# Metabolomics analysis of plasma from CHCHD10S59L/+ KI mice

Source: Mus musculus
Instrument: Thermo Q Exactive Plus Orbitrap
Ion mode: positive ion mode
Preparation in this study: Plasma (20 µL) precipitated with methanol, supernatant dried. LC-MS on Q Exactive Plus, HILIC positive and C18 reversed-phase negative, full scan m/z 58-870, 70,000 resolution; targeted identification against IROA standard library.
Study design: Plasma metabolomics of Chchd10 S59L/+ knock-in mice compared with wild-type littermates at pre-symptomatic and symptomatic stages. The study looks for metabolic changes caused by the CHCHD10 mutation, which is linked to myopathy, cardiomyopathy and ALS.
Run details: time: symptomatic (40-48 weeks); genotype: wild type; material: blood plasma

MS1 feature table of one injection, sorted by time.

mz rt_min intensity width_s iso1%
240.100 14.53 6.5e5 5 12
74.061 14.53 5.4e5 25 5
72.082 14.55 4.3e5 8 -
120.102 14.56 3.4e5 2 -
104.108 14.60 1.4e6 2 -
303.884 14.60 1.3e6 1 -
494.813 14.60 8.3e5 1 -
471.797 14.60 6.0e5 1 -
186.957 14.60 5.1e5 1 -
470.813 14.60 4.8e5 1 -
453.785 14.60 4.3e5 1 -
128.951 14.60 3.9e5 1 -
158.962 14.60 3.8e5 1 -
169.978 14.60 3.6e5 1 -
512.823 14.60 3.5e5 2 -
113.964 14.60 3.0e5 3 -
84.081 14.62 1.9e6 5 6
129.103 14.62 3.3e5 5 -
156.077 14.64 3.1e5 9 -
74.061 14.65 5.0e5 5 -
203.151 14.69 8.9e5 5 10
558.795 14.70 7.2e5 9 57
496.341 14.71 1.1e6 1 25
520.341 14.71 3.5e5 2 26
102.092 14.73 4.0e5 72 8
86.061 14.76 6.2e5 262 -
60.045 14.77 4.6e5 24 -
130.159 14.77 2.8e5 186 -
496.341 14.80 5.5e5 1 -
114.067 14.82 3.0e5 16 -
496.341 14.83 4.8e5 2 30
303.884 14.83 8.5e5 1 -
494.813 14.83 6.8e5 1 -
471.797 14.83 4.8e5 1 -
470.813 14.83 3.6e5 1 -
128.951 14.83 3.1e5 1 -
453.786 14.83 2.9e5 1 -
74.061 14.84 5.5e5 16 -
60.045 14.89 4.1e5 10 -
496.341 14.89 4.4e5 2 28
